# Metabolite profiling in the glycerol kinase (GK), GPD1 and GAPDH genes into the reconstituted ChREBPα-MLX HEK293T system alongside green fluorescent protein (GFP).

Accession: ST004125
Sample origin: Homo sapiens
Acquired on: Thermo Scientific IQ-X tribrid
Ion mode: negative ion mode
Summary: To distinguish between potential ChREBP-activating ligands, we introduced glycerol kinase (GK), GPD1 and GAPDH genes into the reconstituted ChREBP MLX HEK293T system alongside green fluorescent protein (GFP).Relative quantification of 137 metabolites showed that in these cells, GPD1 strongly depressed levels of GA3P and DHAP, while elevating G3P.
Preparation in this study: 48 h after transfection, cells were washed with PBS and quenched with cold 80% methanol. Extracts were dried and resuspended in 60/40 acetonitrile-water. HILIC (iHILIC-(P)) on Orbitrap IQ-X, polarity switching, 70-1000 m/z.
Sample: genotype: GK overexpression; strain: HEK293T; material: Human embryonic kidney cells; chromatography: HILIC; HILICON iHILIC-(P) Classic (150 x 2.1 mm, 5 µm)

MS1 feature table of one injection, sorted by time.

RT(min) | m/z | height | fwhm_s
7.47 | 293.099 | 4.6e4 | 7
7.47 | 230.019 | 2.9e4 | 6
7.47 | 442.125 | 2.6e4 | 6
7.47 | 213.017 | 2.4e4 | 6
7.47 | 167.011 | 2.1e4 | 7
7.47 | 241.072 | 1.5e4 | 6
7.49 | 257.078 | 8.8e4 | 9
7.49 | 93.035 | 2.5e4 | 34
7.52 | 328.058 | 2.1e5 | 10
7.52 | 76.520 | 2.0e5 | 10
7.52 | 129.541 | 1.9e5 | 7
7.52 | 403.148 | 1.9e5 | 7
7.52 | 135.541 | 1.7e5 | 9
7.52 | 143.046 | 1.6e5 | 7
7.52 | 254.078 | 1.5e5 | 7
7.52 | 134.047 | 1.3e5 | 53
7.52 | 431.091 | 1.3e5 | 7
7.52 | 635.141 | 1.3e5 | 10
7.52 | 179.046 | 1.0e5 | 9
7.52 | 160.007 | 9.5e4 | 7
7.52 | 153.067 | 8.5e4 | 9
7.52 | 153.532 | 8.0e4 | 7
7.52 | 402.165 | 7.3e4 | 7
7.52 | 128.054 | 6.9e4 | 7
7.52 | 126.031 | 6.3e4 | 29
7.52 | 104.035 | 5.5e4 | 9
7.52 | 88.004 | 4.9e4 | 18
7.52 | 920.243 | 4.6e4 | 6
7.52 | 304.664 | 4.1e4 | 7
7.52 | 305.045 | 4.1e4 | 7
7.52 | 197.057 | 3.8e4 | 9
7.52 | 307.498 | 3.7e4 | 7
7.52 | 188.962 | 3.7e4 | 4
7.52 | 262.086 | 3.3e4 | 9
7.52 | 171.077 | 3.3e4 | 15
7.52 | 172.958 | 3.2e4 | 7
7.52 | 76.770 | 2.8e4 | 9
7.52 | 304.061 | 2.8e4 | 12
7.52 | 148.040 | 2.7e4 | 16
7.52 | 210.088 | 2.6e4 | 7
7.52 | 100.077 | 2.3e4 | 7
7.52 | 260.088 | 2.3e4 | 7
7.52 | 122.025 | 2.3e4 | 18
7.52 | 321.087 | 2.2e4 | 10
7.52 | 91.022 | 2.1e4 | 15
7.52 | 141.067 | 2.0e4 | 6
7.52 | 83.014 | 1.9e4 | 18
7.52 | 100.004 | 1.6e4 | 25
7.52 | 228.099 | 1.6e4 | 9
7.52 | 90.010 | 1.5e4 | 25
7.54 | 651.116 | 1.7e5 | 10
7.54 | 80.965 | 1.6e5 | 15
7.54 | 85.004 | 5.6e4 | 26
7.54 | 91.030 | 4.8e4 | 18
7.54 | 84.009 | 3.7e4 | 18
7.54 | 324.087 | 2.7e4 | 6
7.54 | 118.993 | 2.7e4 | 16
7.54 | 91.040 | 2.4e4 | 28
7.54 | 189.054 | 2.4e4 | 7
7.54 | 283.264 | 2.3e4 | 43
7.54 | 203.104 | 2.1e4 | 6
7.54 | 231.044 | 2.1e4 | 7
7.54 | 76.771 | 2.1e4 | 9
7.54 | 123.056 | 1.7e4 | 25
7.54 | 146.025 | 1.6e4 | 16
7.54 | 116.025 | 1.3e4 | 12
7.57 | 344.032 | 1.9e5 | 12
7.57 | 98.025 | 1.7e5 | 20
7.57 | 611.144 | 3.5e4 | 12
7.57 | 99.056 | 2.2e4 | 12
7.57 | 123.045 | 2.0e4 | 31
7.59 | 95.025 | 5.8e4 | 13
7.59 | 491.086 | 2.4e4 | 4
7.59 | 213.051 | 1.6e4 | 9
7.59 | 232.059 | 1.5e4 | 6
7.59 | 712.139 | 1.5e4 | 10
7.59 | 118.897 | 1.5e4 | 16
7.59 | 97.029 | 1.4e4 | 16
7.59 | 125.900 | 1.3e4 | 22
7.61 | 89.027 | 1.5e5 | 15
7.61 | 101.072 | 1.3e5 | 9
7.61 | 125.036 | 1.2e5 | 10
7.61 | 84.045 | 1.1e5 | 9
7.61 | 204.051 | 9.6e4 | 9
7.61 | 330.071 | 9.2e4 | 7
7.61 | 187.072 | 6.3e4 | 9
7.61 | 100.040 | 5.9e4 | 15
7.61 | 222.044 | 5.9e4 | 9
7.61 | 115.051 | 4.9e4 | 10
7.61 | 86.025 | 4.4e4 | 16
7.61 | 129.032 | 3.0e4 | 9
7.61 | 110.025 | 2.8e4 | 26
7.61 | 329.087 | 2.2e4 | 7
7.61 | 239.077 | 1.8e4 | 4
7.61 | 105.997 | 1.3e4 | 18
7.61 | 192.023 | 1.3e4 | 15
7.61 | 145.525 | 1.3e4 | 6
7.64 | 98.025 | 2.1e5 | 7
7.64 | 87.009 | 1.5e5 | 18
7.64 | 147.043 | 1.4e5 | 10
